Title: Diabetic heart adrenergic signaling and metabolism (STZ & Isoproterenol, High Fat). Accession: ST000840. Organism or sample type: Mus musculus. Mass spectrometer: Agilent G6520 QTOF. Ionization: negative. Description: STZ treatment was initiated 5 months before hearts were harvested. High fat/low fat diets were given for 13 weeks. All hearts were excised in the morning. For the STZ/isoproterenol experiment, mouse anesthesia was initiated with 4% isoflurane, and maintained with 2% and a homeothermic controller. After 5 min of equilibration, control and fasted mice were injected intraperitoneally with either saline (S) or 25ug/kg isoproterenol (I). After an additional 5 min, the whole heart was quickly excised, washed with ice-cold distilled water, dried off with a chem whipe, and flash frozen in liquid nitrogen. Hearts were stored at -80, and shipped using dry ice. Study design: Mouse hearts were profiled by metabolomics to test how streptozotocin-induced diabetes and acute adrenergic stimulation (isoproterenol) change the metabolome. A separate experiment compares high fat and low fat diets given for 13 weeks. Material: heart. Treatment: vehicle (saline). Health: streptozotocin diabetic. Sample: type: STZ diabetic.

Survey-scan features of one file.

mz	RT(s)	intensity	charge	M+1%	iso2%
232.989	10	9.5e2	-	-	-
791.752	14	1.3e3	1	47	-
874.502	17	8.5e2	-	-	-
309.211	23	1.3e3	-	-	-
256.225	27	1.2e3	-	-	-
624.532	27	1.0e3	-	-	-
465.111	27	9.7e2	-	-	-
407.139	29	8.9e2	-	-	-
711.916	34	8.8e2	-	-	-
820.575	34	8.4e2	-	-	-
618.560	37	1.5e3	-	-	-
636.179	40	8.7e2	-	-	-
289.046	41	8.7e2	-	-	-
465.106	42	1.0e3	-	-	-
701.469	49	1.5e3	-	-	-
208.059	52	8.5e2	-	-	-
316.864	53	8.2e2	-	-	-
653.457	55	9.3e2	-	-	-
683.562	57	9.1e2	-	-	-
681.544	58	1.1e3	-	-	-
303.218	58	8.5e2	-	-	-
177.033	58	8.3e2	-	-	-
331.251	59	1.2e3	-	-	-
271.086	61	9.7e2	-	-	-
677.456	62	1.9e3	-	-	-
233.031	62	8.7e2	-	-	-
791.755	66	1.2e3	-	-	-
794.549	66	1.1e3	-	-	-
519.088	66	1.1e3	-	-	-
679.482	66	9.7e2	-	-	-
391.271	67	1.0e3	-	-	-
795.563	67	9.2e2	-	-	-
678.463	67	8.7e2	-	-	-
768.524	68	9.0e2	-	-	-
676.455	70	1.8e3	-	-	-
465.114	71	9.7e2	-	-	-
698.520	72	8.5e2	-	-	-
325.015	75	8.8e2	-	-	-
1185.691	77	8.9e2	1	77	-
637.182	78	1.0e3	-	-	-
678.463	78	9.4e2	-	-	-
636.184	79	1.0e3	-	-	-
248.961	79	9.4e2	-	-	-
794.537	80	8.9e2	-	-	-
592.338	80	8.2e2	-	-	-
820.584	84	1.2e3	-	-	-
465.107	85	1.2e3	-	-	-
845.603	86	8.6e2	-	-	-
247.034	88	1.1e3	-	-	-
679.474	88	1.1e3	-	-	-
672.514	89	1.2e3	-	-	-
868.534	89	8.9e2	-	-	-
619.562	90	8.6e2	-	-	-
701.468	91	3.0e3	1	51	-
391.269	91	1.0e3	-	-	-
744.517	91	8.7e2	-	-	-
794.544	92	1.1e3	-	-	-
698.512	92	8.8e2	-	-	-
590.527	93	3.3e3	1	43	-
629.505	93	2.6e3	1	39	-
285.085	93	1.6e3	-	-	-
703.466	94	1.5e3	-	-	-
650.545	94	1.3e3	-	-	-
651.546	94	8.9e2	-	-	-
328.221	94	8.2e2	-	-	-
657.535	96	1.4e3	-	-	-
275.091	96	1.1e3	-	-	-
685.577	96	8.8e2	-	-	-
233.034	97	1.0e3	-	-	-
683.558	97	9.1e2	-	-	-
122.959	98	4.3e3	-	-	-
188.928	99	2.3e3	-	-	-
116.956	99	1.6e3	-	-	-
388.117	99	1.6e3	-	-	-
204.901	99	1.2e3	-	-	-
402.118	99	1.1e3	-	-	-
138.932	99	1.0e3	-	-	-
160.832	99	9.4e2	-	-	-
325.008	100	3.0e3	-	-	-
274.039	100	2.4e3	-	-	-
249.025	100	1.7e3	-	-	-
388.114	100	1.6e3	-	-	-
433.273	100	1.2e3	-	-	-
286.896	100	1.2e3	-	-	-
345.073	101	3.5e3	1	21	56
339.020	101	1.5e3	-	-	-
276.036	101	1.4e3	-	-	-
331.087	101	1.2e3	-	-	-
327.006	101	1.2e3	-	-	-
470.233	101	1.0e3	-	-	-
232.985	101	8.8e2	-	-	-
247.028	102	4.4e3	-	-	-
329.079	102	9.8e2	-	-	-
198.882	102	9.0e2	-	-	-
501.243	102	8.9e2	-	-	-
232.912	103	3.0e3	-	-	-
937.972	103	1.4e3	1	54	-
208.922	103	1.0e3	-	-	-
317.081	103	9.9e2	-	-	-
246.886	103	9.5e2	-	-	-
